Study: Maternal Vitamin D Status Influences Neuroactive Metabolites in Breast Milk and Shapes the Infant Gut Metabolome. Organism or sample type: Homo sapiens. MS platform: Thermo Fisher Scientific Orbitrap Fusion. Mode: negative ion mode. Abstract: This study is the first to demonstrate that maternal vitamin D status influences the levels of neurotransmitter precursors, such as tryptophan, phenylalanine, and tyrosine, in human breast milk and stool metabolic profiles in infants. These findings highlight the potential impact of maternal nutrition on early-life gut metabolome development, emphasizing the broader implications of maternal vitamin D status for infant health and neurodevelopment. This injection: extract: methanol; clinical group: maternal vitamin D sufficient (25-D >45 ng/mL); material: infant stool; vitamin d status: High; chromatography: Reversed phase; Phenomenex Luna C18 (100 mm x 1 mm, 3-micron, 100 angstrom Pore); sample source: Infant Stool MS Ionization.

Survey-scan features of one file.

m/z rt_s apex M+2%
370.205 1076 2.4e4 -
362.983 1076 2.3e4 -
591.344 1076 1.9e4 -
117.019 1077 6.1e4 -
144.067 1077 6.4e4 -
392.292 1077 1.9e4 -
477.286 1078 1.9e4 -
445.190 1079 3.1e4 -
362.983 1079 2.4e4 -
520.328 1080 3.1e4 -
553.338 1080 2.5e4 -
346.205 1080 1.9e4 -
471.222 1080 2.1e4 -
465.322 1081 1.2e5 5
518.349 1081 2.2e4 -
117.019 1082 5.3e4 -
511.328 1082 4.1e4 -
463.306 1082 1.1e5 -
497.348 1082 3.4e4 -
583.312 1082 7.1e4 8
374.327 1082 2.3e4 -
465.286 1084 2.3e4 -
453.263 1085 2.6e4 -
497.312 1086 2.1e4 -
503.268 1086 3.3e4 -
555.211 1087 3.5e4 -
113.322 1087 3.5e4 -
454.270 1087 2.2e4 -
454.273 1087 2.1e4 -
525.216 1087 8.4e4 -
476.271 1087 5.0e4 -
470.276 1087 2.1e4 -
113.323 1087 1.9e4 -
453.267 1089 6.8e4 -
446.258 1089 2.5e4 -
131.071 1089 5.7e4 -
117.019 1089 4.5e4 -
507.205 1089 2.9e4 -
450.590 1089 2.5e4 -
456.005 1089 2.5e4 -
362.956 1089 1.8e4 -
407.299 1090 2.1e4 -
117.019 1092 4.8e4 -
112.986 1092 5.9e4 -
441.241 1093 3.1e4 -
550.187 1093 2.2e4 -
552.333 1094 4.5e4 -
473.252 1094 2.8e4 -
379.249 1094 6.1e4 -
627.375 1095 2.1e4 -
444.333 1095 6.3e4 -
145.051 1096 3.6e4 -
403.249 1096 1.8e4 -
112.986 1096 6.9e4 -
117.019 1096 5.7e4 -
131.071 1098 7.5e4 -
449.255 1098 6.8e4 -
117.019 1099 6.0e4 -
362.955 1099 2.4e4 -
455.227 1099 2.7e4 -
337.167 1100 1.9e4 -
112.986 1101 7.9e4 -
117.019 1101 5.8e4 -
145.051 1101 4.2e4 -
117.929 1101 3.8e4 -
239.060 1101 2.4e4 -
144.067 1102 6.3e4 -
443.174 1103 3.3e4 -
489.264 1103 3.1e4 -
437.291 1103 2.5e4 -
599.251 1103 2.2e4 -
225.897 1103 2.3e4 -
112.986 1104 8.0e4 -
129.056 1104 8.9e4 -
117.929 1104 4.1e4 -
261.851 1105 1.9e4 -
352.853 1105 3.5e4 -
362.956 1105 2.5e4 -
600.284 1106 3.1e4 -
353.233 1106 3.0e4 -
144.067 1106 6.4e4 -
497.348 1107 5.9e4 -
335.186 1107 5.1e4 -
495.333 1107 4.5e4 -
589.303 1107 3.1e4 -
112.986 1109 7.9e4 -
240.067 1109 2.6e4 -
117.019 1110 5.4e4 -
368.190 1110 4.2e4 -
377.233 1110 2.6e4 -
323.222 1111 2.5e4 -
528.264 1111 2.2e4 -
470.349 1111 1.9e4 -
447.206 1112 4.1e4 -
307.856 1112 3.0e4 -
362.983 1112 2.6e4 -
362.955 1114 2.0e4 -
496.245 1114 2.0e4 -
592.322 1114 9.2e4 -
146.939 1114 4.9e4 -
112.986 1115 7.9e4 -
117.019 1115 5.8e4 -
207.931 1116 5.0e4 -
117.929 1116 4.3e4 -
144.067 1118 6.4e4 -
174.956 1118 6.3e4 -
296.978 1118 3.9e4 -
593.359 1118 2.6e4 -
362.956 1119 2.4e4 -
129.056 1119 8.4e4 -
295.111 1121 3.2e4 -
372.221 1121 1.8e4 -
112.986 1121 8.0e4 -
505.140 1122 2.8e4 -
117.019 1123 5.7e4 -
145.051 1123 4.2e4 -
112.986 1124 7.8e4 -
117.929 1124 3.7e4 -
144.067 1124 6.1e4 -
180.840 1125 1.8e4 -
337.669 1125 1.8e4 -
520.364 1126 3.4e4 -
239.903 1126 1.8e4 -
144.067 1127 6.5e4 -
314.242 1127 2.5e4 -
362.983 1127 2.5e4 -
187.134 1127 1.9e4 -
117.019 1127 6.3e4 -
337.167 1128 4.7e4 -
611.380 1128 4.2e4 11
375.238 1129 3.9e4 -
117.929 1129 4.3e4 -
362.955 1129 2.4e4 -
117.019 1130 6.3e4 -
145.051 1130 4.2e4 -
236.930 1131 2.4e4 -
145.931 1132 7.0e4 -
144.067 1133 6.0e4 -
162.982 1133 4.1e4 -
362.956 1133 2.5e4 -
433.259 1134 3.1e4 -
443.174 1135 6.2e4 -
447.206 1135 4.8e4 -
515.280 1135 2.7e4 -
479.301 1135 2.1e4 -
241.145 1136 1.2e5 -
309.171 1136 4.9e4 -
362.958 1136 1.8e4 -
511.328 1137 2.4e4 -
117.929 1137 4.1e4 -
145.051 1138 4.0e4 -
144.067 1139 6.6e4 -
131.071 1139 6.8e4 -
117.019 1139 6.1e4 -
563.400 1140 5.2e4 7
362.983 1140 2.4e4 -
554.348 1141 8.4e4 -
112.986 1141 8.1e4 -
531.300 1141 2.1e4 -
467.301 1142 3.4e4 -
146.923 1142 2.0e4 -
117.929 1143 4.1e4 -
555.352 1143 3.4e4 -
178.843 1143 3.2e4 -
296.119 1145 1.8e4 -
145.051 1146 3.8e4 -
479.338 1147 3.8e4 -
117.929 1147 4.3e4 -
362.983 1148 2.6e4 -
112.986 1148 8.3e4 -
146.939 1148 5.4e4 -
463.306 1149 4.7e4 -
117.929 1149 4.2e4 -
415.318 1149 2.2e4 -
117.019 1150 5.5e4 -
437.291 1150 3.6e4 -
390.273 1150 2.1e4 -
144.067 1151 6.0e4 -
580.197 1152 2.2e4 -
117.019 1153 5.8e4 -
389.269 1153 7.6e4 -
131.071 1153 5.8e4 -
117.929 1153 4.3e4 -
207.139 1154 9.3e4 -
146.939 1154 5.1e4 -
457.257 1154 2.8e4 -
611.380 1156 7.2e4 -
215.165 1156 2.5e4 -
335.223 1156 2.2e4 -
309.171 1157 9.9e4 -
174.956 1160 6.0e4 -
472.364 1161 9.2e4 5
131.071 1162 5.9e4 -
115.921 1163 3.0e4 -
411.184 1163 2.1e4 -
176.843 1163 3.2e4 -
480.214 1163 3.1e4 -
145.051 1164 4.1e4 -
112.986 1164 8.0e4 -
146.939 1164 5.6e4 -
131.071 1166 5.8e4 -
144.923 1166 3.2e4 -
360.258 1166 3.2e4 -
362.956 1166 2.6e4 -
359.223 1166 2.5e4 -
117.929 1167 4.3e4 -
495.311 1167 3.2e4 -
471.233 1167 2.2e4 -
177.040 1167 2.1e4 -
117.019 1168 5.4e4 -
362.242 1168 3.1e4 -
145.051 1169 3.7e4 -
479.338 1169 2.2e4 -
362.955 1170 2.3e4 -
117.019 1170 5.3e4 -
410.221 1172 6.9e4 30
192.929 1172 3.7e4 -
117.929 1172 4.1e4 -
492.181 1173 4.1e4 -
362.956 1173 2.0e4 -
112.986 1173 8.7e4 -
338.242 1174 3.1e4 -
145.051 1175 3.6e4 -
117.929 1175 4.1e4 -
145.051 1176 3.6e4 -
202.071 1176 2.0e4 -
447.311 1176 1.8e4 -
493.317 1177 2.6e4 -
362.983 1180 2.6e4 -
431.184 1180 4.1e4 -
480.214 1180 3.2e4 -
445.296 1181 2.0e4 -
162.982 1182 3.7e4 -
511.274 1183 7.1e4 -
424.247 1183 4.7e4 -
363.075 1183 3.0e4 -
239.129 1184 2.7e4 -
387.254 1185 3.7e4 -
447.206 1186 2.0e4 -
531.300 1186 9.3e4 -
547.295 1186 6.0e4 -
117.929 1186 4.6e4 -
144.067 1187 5.9e4 -
512.299 1187 2.2e4 -
115.921 1188 2.8e4 -
593.369 1189 2.7e4 -
146.923 1189 2.2e4 -
146.939 1189 5.9e4 -
383.328 1189 4.5e4 -
117.019 1190 5.4e4 -
145.051 1190 4.0e4 -
532.303 1190 2.7e4 -
131.071 1192 5.4e4 -
457.154 1194 1.8e4 -
117.929 1194 4.5e4 -
362.955 1194 2.5e4 -
302.617 1194 2.0e4 -
144.067 1194 6.0e4 -
180.840 1194 1.9e4 -
203.002 1196 8.0e4 -
311.223 1197 7.3e4 -
339.254 1198 2.0e4 -
362.983 1198 2.4e4 -
146.939 1199 5.2e4 -
117.929 1199 4.6e4 -
369.980 1199 6.5e4 -
335.223 1202 5.0e4 -
295.155 1203 2.9e4 -
174.956 1204 6.1e4 -
117.929 1204 5.0e4 -
146.923 1204 2.1e4 -
231.932 1204 4.4e4 -
115.921 1204 3.0e4 -
145.051 1205 3.5e4 -
146.939 1205 5.7e4 -
117.019 1206 5.3e4 -
517.295 1207 2.0e4 -
131.071 1207 4.9e4 -
362.983 1208 2.4e4 -
112.986 1208 8.5e4 -
117.929 1208 4.7e4 -
117.019 1209 4.9e4 -
115.921 1209 3.1e4 -
362.956 1209 2.8e4 -
591.431 1209 2.2e4 -
117.929 1211 4.4e4 -
313.238 1211 3.6e4 -
367.158 1212 1.1e5 -
144.067 1212 5.3e4 -
145.051 1213 4.1e4 -
362.983 1214 2.1e4 -
117.019 1215 5.1e4 -
339.181 1215 2.5e4 -
459.273 1215 4.1e4 -
368.161 1215 2.3e4 -
146.923 1215 1.9e4 -
439.297 1216 4.9e4 -
391.285 1217 8.0e4 -
162.982 1217 4.0e4 -
582.213 1217 1.8e4 -
146.923 1219 2.0e4 -
131.071 1219 5.1e4 -
431.211 1219 4.0e4 -
472.246 1220 3.5e4 -
478.390 1220 2.0e4 -
362.981 1221 2.2e4 -
117.019 1222 5.3e4 -
409.343 1222 2.7e4 -
145.051 1222 3.8e4 -
362.983 1223 2.6e4 -
385.169 1223 1.8e4 -
112.986 1224 8.6e4 -
117.929 1224 4.5e4 -
146.923 1224 2.4e4 -
169.993 1225 3.6e4 -
144.067 1226 5.9e4 -
117.019 1226 4.7e4 -
115.921 1226 3.6e4 -
408.258 1226 2.4e4 -
311.223 1226 7.5e4 -
146.939 1226 6.1e4 -
145.051 1229 3.6e4 -
637.395 1229 2.9e4 -
203.937 1231 2.6e4 -
112.986 1232 8.6e4 -
362.956 1232 2.6e4 -
213.964 1233 1.3e5 -
117.929 1233 5.2e4 -
144.067 1235 6.0e4 -
117.019 1235 5.2e4 -
178.840 1235 2.0e4 -
117.019 1237 4.7e4 -
117.929 1237 4.4e4 -
180.840 1237 2.0e4 -
362.983 1238 2.3e4 -
361.238 1239 3.8e4 -
425.200 1239 2.8e4 -
362.956 1240 2.5e4 -
202.072 1241 1.8e4 -
362.983 1241 2.4e4 -
389.270 1243 2.5e4 -
117.019 1243 5.1e4 -
117.929 1245 5.3e4 -
439.266 1246 1.9e4 -
169.993 1247 4.6e4 -
362.956 1247 2.7e4 -
497.294 1247 1.1e5 -
117.019 1248 4.7e4 -
639.411 1248 4.5e4 -
430.198 1248 1.9e4 -
117.929 1250 5.2e4 -
117.019 1251 5.1e4 -
145.051 1251 3.4e4 -
362.982 1251 2.1e4 -
547.295 1251 1.9e4 -
344.156 1251 1.0e5 -
398.208 1252 7.9e4 -
315.254 1252 3.6e4 -
431.211 1253 5.6e4 -
362.983 1254 2.3e4 -
427.179 1255 4.0e4 -
146.923 1255 2.2e4 -
362.956 1256 2.5e4 -
145.051 1256 3.7e4 -
117.929 1257 5.0e4 -
311.169 1257 3.8e4 -
146.923 1257 2.2e4 -
313.238 1258 4.0e4 -
459.206 1258 2.1e4 -
112.986 1260 8.5e4 -
362.983 1260 2.3e4 -
117.929 1261 4.5e4 -
190.928 1262 1.1e5 -
117.019 1262 5.3e4 -
115.921 1262 3.3e4 -
131.071 1263 4.3e4 -
145.051 1263 3.4e4 -
117.019 1264 4.6e4 -
443.174 1265 2.1e4 -
131.071 1266 4.1e4 -
362.983 1266 2.4e4 -
117.929 1267 5.4e4 -
117.019 1267 5.2e4 -
112.986 1268 8.8e4 -
131.071 1268 4.9e4 -
283.191 1268 2.1e4 -
362.959 1269 2.4e4 -
501.216 1269 1.9e4 -
112.986 1270 8.0e4 -
145.051 1270 3.5e4 -
146.923 1270 2.2e4 -
180.989 1270 2.0e4 -
401.265 1271 4.1e4 -
362.983 1272 2.4e4 -
117.019 1273 4.9e4 -
112.986 1273 8.6e4 -
146.939 1273 6.3e4 -
144.067 1273 6.1e4 -
117.929 1274 5.0e4 -
293.212 1274 1.9e4 -
